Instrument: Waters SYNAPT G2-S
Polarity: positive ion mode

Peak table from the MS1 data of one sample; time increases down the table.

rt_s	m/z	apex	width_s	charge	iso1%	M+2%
52	138.092	3.9e3	5	-	-	-
52	245.150	3.2e3	5	-	-	-
52	124.040	3.1e3	8	-	-	-
52	617.240	2.4e3	5	-	-	-
52	198.087	2.0e3	7	-	-	-
52	253.119	1.5e3	7	-	-	-
52	152.081	1.4e3	5	-	-	-
52	220.063	1.0e3	8	-	-	-
52	149.061	9.6e2	5	-	-	-
52	300.119	9.3e2	8	-	-	-
52	326.092	8.7e2	7	-	-	-
52	110.071	3.9e2	6	-	-	-
53	123.044	9.0e3	4	-	-	-
53	147.044	6.2e3	4	-	-	-
53	156.066	5.6e3	4	-	-	-
53	264.054	3.7e3	9	-	-	-
53	233.113	3.3e3	8	-	-	-
53	220.083	3.2e3	4	-	-	-
53	210.037	2.3e3	5	-	-	-
53	100.076	2.0e3	4	-	-	-
53	370.053	2.0e3	5	-	-	-
53	227.139	1.8e3	9	-	-	-
53	284.025	1.7e3	7	-	-	-
53	260.076	7.7e2	5	-	-	-
53	208.097	5.9e2	4	-	-	-
53	202.071	4.5e2	11	-	-	-
54	215.103	6.5e3	4	-	-	-
54	289.139	6.1e3	4	-	-	-
54	180.102	2.7e3	7	-	-	-
54	214.120	2.4e3	5	-	-	-
54	347.156	2.0e3	7	-	-	-
54	154.098	1.5e3	3	-	-	-
54	226.108	1.4e3	7	-	-	-
54	179.082	1.3e3	6	-	-	-
54	143.082	1.3e3	6	-	-	-
54	321.976	1.0e3	4	-	-	-
54	224.104	8.0e2	14	-	-	-
54	300.107	7.3e2	10	-	-	-
54	232.064	7.1e2	7	-	-	-
54	328.100	4.3e2	7	-	-	-
54	210.087	4.2e2	6	-	-	-
55	177.103	8.1e3	4	-	-	-
55	160.076	7.9e3	4	-	-	-
55	261.144	6.8e3	4	-	-	-
55	398.068	3.6e3	5	-	-	-
55	119.016	3.2e3	3	-	-	-
55	158.129	2.9e3	4	-	-	-
55	329.145	2.7e3	6	-	-	-
55	122.027	2.7e3	4	-	-	-
55	134.082	2.5e3	6	-	-	-
55	143.034	1.8e3	3	-	-	-
55	195.026	1.4e3	4	-	-	-
55	288.118	1.3e3	9	-	-	-
55	176.092	1.2e3	6	-	-	-
55	125.024	9.2e2	4	-	-	-
55	177.999	7.9e2	4	-	-	-
55	298.054	4.4e2	7	-	-	-
56	256.093	5.6e3	4	-	-	-
56	269.111	5.4e3	4	-	-	-
56	229.118	5.2e3	4	-	-	-
56	187.108	4.7e3	4	-	-	-
56	191.037	4.2e3	4	-	-	-
56	169.098	3.6e3	5	-	-	-
56	286.140	3.5e3	4	-	-	-
56	285.086	2.8e3	3	-	-	-
56	183.113	2.8e3	5	-	-	-
56	208.063	2.8e3	6	-	-	-
56	141.103	2.0e3	4	-	-	-
56	242.066	2.0e3	4	-	-	-
56	225.134	1.9e3	3	-	-	-
56	158.082	1.8e3	6	-	-	-
56	124.076	1.8e3	5	-	-	-
56	137.071	1.7e3	5	-	-	-
56	270.109	1.5e3	14	-	-	-
56	211.108	1.5e3	8	-	-	-
56	319.100	9.3e2	12	-	-	-
56	230.046	8.2e2	7	-	-	-
56	198.124	7.8e2	13	-	-	-
56	310.101	7.6e2	4	-	-	-
57	245.161	7.1e3	3	-	-	-
57	163.062	4.1e3	6	-	-	-
57	259.075	4.0e3	5	-	-	-
57	253.077	3.7e3	5	-	-	-
57	421.084	3.5e3	4	-	-	-
57	221.092	3.0e3	3	-	-	-
57	370.073	2.7e3	3	-	-	-
57	228.085	2.2e3	4	-	-	-
57	483.084	2.2e3	6	-	-	-
57	200.038	2.2e3	10	-	-	-
57	416.154	2.0e3	8	-	-	-
57	242.158	1.8e3	13	-	-	-
57	234.062	1.5e3	3	-	-	-
57	225.087	1.4e3	10	-	-	-
57	621.141	1.4e3	8	-	-	-
57	162.077	1.2e3	5	-	-	-
57	605.168	1.2e3	7	-	-	-
57	355.063	9.1e2	11	-	-	-
57	327.069	8.4e2	6	-	-	-
57	330.120	6.1e2	6	-	-	-
57	201.039	5.7e2	8	-	-	-
57	335.075	3.7e2	11	-	-	-
58	128.071	7.8e3	4	-	-	-
58	304.103	6.3e3	4	-	-	-
58	370.172	3.8e3	5	-	-	-
58	226.119	3.2e3	6	-	-	-
58	515.210	2.1e3	4	-	-	-
58	218.048	1.8e3	11	-	-	-
58	110.060	1.7e3	4	-	-	-
58	139.051	1.6e3	6	-	-	-
58	154.050	1.4e3	7	-	-	-
58	196.097	1.4e3	6	-	-	-
58	317.171	1.0e3	6	-	-	-
58	389.167	9.9e2	7	-	-	-
58	305.122	7.5e2	4	-	-	-
58	381.083	6.6e2	5	-	-	-
58	291.155	5.6e2	10	-	-	-
58	616.763	5.4e2	4	-	-	-
59	112.051	6.8e3	3	-	-	-
59	283.139	6.2e3	6	-	-	-
59	291.105	4.4e3	3	-	-	-
59	189.076	3.1e3	6	-	-	-
59	198.075	2.6e3	7	-	-	-
59	258.109	2.5e3	5	-	-	-
59	261.054	1.8e3	3	-	-	-
59	178.098	1.6e3	7	-	-	-
59	528.124	1.4e3	5	-	-	-
59	143.082	1.4e3	5	-	-	-
59	610.199	1.2e3	4	-	-	-
59	171.064	5.9e2	4	-	-	-
60	202.017	9.1e3	3	-	-	-
60	122.061	7.8e3	5	-	-	-
60	215.139	4.6e3	4	-	-	-
60	178.090	4.2e3	3	-	-	-
60	303.992	3.7e3	3	-	-	-
60	185.092	3.5e3	4	-	-	-
60	319.966	2.9e3	3	-	-	-
60	357.922	2.8e3	3	-	-	-
60	341.948	2.8e3	3	-	-	-
60	167.082	2.8e3	4	-	-	-
60	149.071	2.1e3	6	-	-	-
60	270.096	1.5e3	3	-	-	-
60	347.156	1.3e3	5	-	-	-
60	202.053	1.2e3	3	-	-	-
60	282.009	1.1e3	3	-	-	-
60	344.098	6.9e2	4	-	-	-
60	333.121	6.6e2	5	-	-	-
60	247.129	5.9e2	6	-	-	-
60	160.097	4.1e2	5	-	-	-
61	130.087	8.0e3	5	1	6	-
61	259.165	3.3e3	3	-	-	-
61	244.154	2.8e3	5	-	-	-
61	104.071	2.5e3	3	-	-	-
61	343.064	2.0e3	4	-	-	-
61	210.076	2.0e3	4	-	-	-
61	359.038	1.9e3	6	-	-	-
61	194.081	1.8e3	5	-	-	-
61	145.049	1.8e3	4	-	-	-
61	179.118	1.7e3	7	-	-	-
61	311.133	1.6e3	5	-	-	-
61	206.103	1.1e3	4	-	-	-
61	407.116	1.1e3	7	-	-	-
61	282.133	9.8e2	4	-	-	-
61	180.087	8.5e2	5	-	-	-
61	196.058	8.4e2	6	-	-	-
61	156.113	8.4e2	6	-	-	-
61	142.097	4.9e2	4	-	-	-
62	172.097	7.5e3	4	-	-	-
62	126.092	5.2e3	4	-	-	-
62	361.208	4.6e3	3	-	-	-
62	225.123	3.7e3	4	-	-	-
62	223.144	3.6e3	4	-	-	-
62	249.124	2.5e3	4	-	-	-
62	348.051	1.3e3	8	1	25	-
62	311.121	1.2e3	5	-	-	-
62	332.076	1.0e3	17	-	-	-
62	128.108	1.0e3	4	-	-	-
62	140.035	7.9e2	10	-	-	-
62	314.066	7.2e2	5	-	-	-
62	313.055	4.5e2	4	-	-	-
63	146.060	5.5e3	4	-	-	-
63	237.087	3.1e3	3	-	-	-
63	154.087	2.7e3	5	-	-	-
63	151.061	2.5e3	6	-	-	-
63	170.093	2.3e3	5	-	-	-
63	185.042	2.0e3	4	-	-	-
63	134.027	1.6e3	6	-	-	-
63	107.050	1.6e3	3	-	-	-
63	286.092	1.4e3	7	-	-	-
63	176.038	1.0e3	5	-	-	-
63	330.041	5.1e2	14	-	-	-
63	257.057	4.3e2	7	-	-	-
63	328.139	4.1e2	6	-	-	-
64	324.105	4.5e3	5	-	-	-
64	150.055	3.9e3	5	-	-	-
64	186.076	2.3e3	6	-	-	-
64	215.102	1.6e3	6	-	-	-
64	287.074	1.4e3	5	-	-	-
64	492.253	1.1e3	6	2	39	-
64	495.099	1.1e3	5	-	-	-
64	348.070	1.0e3	5	-	-	-
64	229.033	7.2e2	7	-	-	-
64	319.065	4.9e2	11	-	-	-
64	145.106	4.6e2	15	-	-	-
65	108.045	5.8e3	6	-	-	-
65	174.055	2.9e3	5	-	-	-
65	190.017	2.7e3	4	-	-	-
65	346.054	2.6e3	5	-	-	-
65	616.257	2.1e3	6	-	-	-
65	144.066	1.9e3	6	-	-	-
65	322.056	1.3e3	5	-	-	-
65	150.103	7.9e2	5	-	-	-
65	508.735	6.1e2	6	-	-	-
65	202.107	4.9e2	7	-	-	-
65	260.113	4.7e2	9	-	-	-
67	127.039	6.3e3	5	1	5	-
67	158.081	4.2e3	5	-	-	-
67	168.066	3.9e3	5	-	-	-
67	110.060	3.7e3	6	-	-	-
67	422.195	2.2e3	4	1	18	-
67	132.102	1.9e3	5	-	-	-
67	122.024	1.7e3	5	-	-	-
67	310.174	1.7e3	6	-	-	-
67	385.089	7.3e2	7	-	-	-
68	230.113	4.7e3	3	-	-	-
68	114.066	4.0e3	6	-	-	-
68	343.162	2.5e3	5	-	-	-
68	125.071	1.4e3	7	-	-	-
68	244.129	1.4e3	6	-	-	-
68	251.102	1.1e3	5	-	-	-
68	250.075	9.1e2	5	-	-	-
68	514.084	6.6e2	11	-	-	-
68	371.058	5.8e2	7	-	-	-
69	126.055	2.0e3	7	-	-	-
69	208.100	1.7e3	4	-	-	-
69	188.092	1.6e3	6	-	-	-
69	210.076	1.5e3	6	-	-	-
69	261.099	1.4e3	4	-	-	-
69	255.096	1.1e3	9	-	-	-
69	180.113	4.9e2	5	-	-	-
70	359.037	8.7e3	4	-	-	-
70	233.113	6.4e3	3	-	-	-
70	145.050	5.7e3	4	-	-	-
70	187.108	4.3e3	3	-	-	-
70	136.076	2.3e3	4	-	-	-
70	167.032	1.7e3	4	-	-	-
70	134.061	1.6e3	7	-	-	-
70	198.124	1.4e3	5	-	-	-
70	375.115	1.3e3	8	-	-	-
70	118.086	1.0e3	5	-	-	-
70	119.049	9.3e2	5	-	-	-
70	224.128	8.4e2	3	-	-	-
70	146.081	7.7e2	10	-	-	-
70	321.080	7.2e2	8	-	-	-
70	138.019	3.6e2	7	-	-	-
71	157.097	7.5e3	4	1	10	-
71	199.108	7.2e3	6	-	-	-
71	175.108	7.2e3	3	-	-	-
71	148.040	6.6e3	4	-	-	-
71	215.139	5.2e3	4	-	-	-
71	115.087	4.3e3	3	-	-	-
71	301.085	4.0e3	4	-	-	-
71	255.074	3.8e3	3	-	-	-
71	258.134	3.7e3	8	-	-	-
71	200.103	3.7e3	4	-	-	-
71	193.100	2.9e3	4	-	-	-
71	230.139	2.1e3	6	1	16	-
71	146.060	2.0e3	6	-	-	-
71	171.113	1.8e3	4	-	-	-
71	453.080	1.5e3	4	-	-	-
71	302.067	1.3e3	7	-	-	-
71	204.123	1.3e3	7	-	-	-
71	139.087	1.3e3	4	-	-	-
71	129.102	1.2e3	4	-	-	-
71	221.081	1.2e3	3	-	-	-
71	437.105	9.9e2	5	-	-	-
71	237.087	8.5e2	4	-	-	-
71	318.041	8.4e2	4	-	-	-
71	432.149	8.1e2	5	-	-	-
71	229.066	7.2e2	9	-	-	-
71	203.049	6.2e2	6	-	-	-
71	155.118	5.4e2	6	-	-	-
71	243.146	4.2e2	4	-	-	-
71	243.135	3.9e2	6	-	-	-
71	249.053	3.7e2	4	-	-	-
72	160.097	7.5e3	4	-	-	-
72	209.129	5.4e3	5	-	-	-
72	198.075	5.3e3	4	-	-	-
72	313.150	2.5e3	4	-	-	-
72	294.154	1.9e3	17	-	-	-
72	347.156	1.8e3	5	-	-	-
72	242.113	1.5e3	5	-	-	-
72	228.086	1.4e3	3	-	-	-
72	325.150	9.7e2	8	-	-	-
72	230.077	8.2e2	6	-	-	-
72	206.117	8.1e2	5	-	-	-
72	253.082	7.3e2	7	-	-	-
72	198.088	7.0e2	4	-	-	-
72	449.229	6.5e2	5	-	-	-
72	284.124	6.4e2	9	-	-	-
72	164.037	5.2e2	8	-	-	-
72	501.227	5.0e2	3	-	-	-
72	283.091	4.9e2	6	-	-	-
72	167.118	4.7e2	8	-	-	-
73	152.035	5.8e3	4	-	-	-
73	147.045	2.6e3	4	-	-	-
73	158.118	2.0e3	8	-	-	-
73	483.121	1.9e3	4	-	-	-
73	382.149	1.7e3	5	-	-	-
73	137.060	1.7e3	3	-	-	-
73	156.113	1.6e3	4	-	-	-
73	152.057	1.5e3	5	-	-	-
73	169.061	1.2e3	7	-	-	-
73	342.082	1.2e3	3	-	-	-
73	327.101	9.8e2	6	-	-	-
73	170.045	9.7e2	6	-	-	-
73	572.747	4.8e2	4	-	-	-
73	330.128	4.5e2	7	-	-	-
73	288.100	4.3e2	7	-	-	-
73	329.146	4.2e2	13	-	-	-
74	265.085	8.9e3	4	1	12	-
74	230.113	4.3e3	4	-	-	-
74	353.084	3.5e3	3	-	-	-
74	343.161	3.1e3	3	-	-	-
74	184.108	3.1e3	4	-	-	-
74	100.076	2.6e3	12	-	-	-
74	219.080	2.5e3	5	-	-	-
74	218.103	2.2e3	4	-	-	-
74	222.079	2.1e3	4	-	-	-
74	205.053	2.0e3	4	-	-	-
74	171.077	1.7e3	6	-	-	-
74	240.086	1.6e3	6	-	-	-
74	235.109	1.4e3	4	-	-	-
74	243.080	1.3e3	4	-	-	-
74	287.069	1.3e3	3	-	-	-
74	477.740	6.3e2	4	-	-	-
74	259.133	4.6e2	8	-	-	-
75	128.071	6.9e3	4	-	-	-
75	175.087	6.8e3	3	-	-	-
75	487.105	5.2e3	3	-	-	-
75	503.079	4.7e3	3	-	-	-
75	301.139	4.4e3	4	-	-	-
75	283.129	3.5e3	4	-	-	-
75	237.124	3.2e3	5	-	-	-
75	159.065	1.8e3	5	-	-	-
75	214.108	1.7e3	5	-	-	-
75	137.046	8.9e2	6	-	-	-
75	272.112	8.3e2	5	-	-	-
75	339.119	4.5e2	9	-	-	-
75	129.055	4.2e2	11	-	-	-
76	122.026	7.5e3	4	-	-	-
76	212.103	6.4e3	4	-	-	-
76	215.102	5.8e3	4	-	-	-
76	240.036	5.1e3	3	-	-	-
76	173.092	4.9e3	4	-	-	-
76	127.087	4.8e3	3	-	-	-
76	291.084	2.5e3	4	-	-	-
76	262.018	2.3e3	4	-	-	-
76	265.155	2.2e3	4	-	-	-
76	149.071	1.9e3	4	-	-	-
76	133.050	1.1e3	5	-	-	-
76	119.017	1.0e3	3	-	-	-
76	146.028	9.4e2	3	-	-	-
76	302.137	9.3e2	11	-	-	-
76	174.022	8.8e2	4	-	-	-
76	115.039	7.8e2	9	-	-	-
77	184.097	6.9e3	3	-	-	-
77	438.197	4.3e3	8	-	-	-
77	168.066	3.1e3	4	-	-	-
77	333.113	2.3e3	4	-	-	-
77	456.207	2.2e3	8	1	29	-
77	600.261	1.3e3	6	-	-	-
77	228.134	1.1e3	6	-	-	-
77	162.102	9.2e2	3	-	-	-
77	478.190	4.4e2	6	-	-	-
78	162.022	4.7e3	5	-	-	-
78	414.199	1.4e3	8	-	-	-
78	114.055	9.0e2	14	-	-	-
78	116.017	8.8e2	5	-	-	-
79	226.070	3.5e3	5	-	-	-
79	228.087	2.0e3	8	-	-	-
79	246.098	8.1e2	3	-	-	-
79	315.166	6.1e2	11	-	-	-
79	310.140	5.9e2	6	-	-	-
80	162.055	8.4e3	5	1	8	-
80	198.076	8.2e3	5	-	-	-
80	233.113	6.7e3	6	-	-	-
80	226.119	6.5e3	4	-	-	-
80	160.076	5.4e3	4	-	-	-
80	195.077	5.0e3	6	-	-	-
80	187.108	4.3e3	4	-	-	-
80	272.124	4.1e3	4	-	-	-
80	322.106	4.1e3	6	-	-	-
80	293.115	3.1e3	4	-	-	-
80	134.060	3.0e3	5	-	-	-
80	119.049	2.2e3	5	-	-	-
80	180.066	2.2e3	7	-	-	-
80	188.092	2.0e3	4	-	-	-
80	241.082	1.8e3	7	-	-	-
80	316.139	1.4e3	5	-	-	-
80	357.176	1.2e3	8	-	-	-
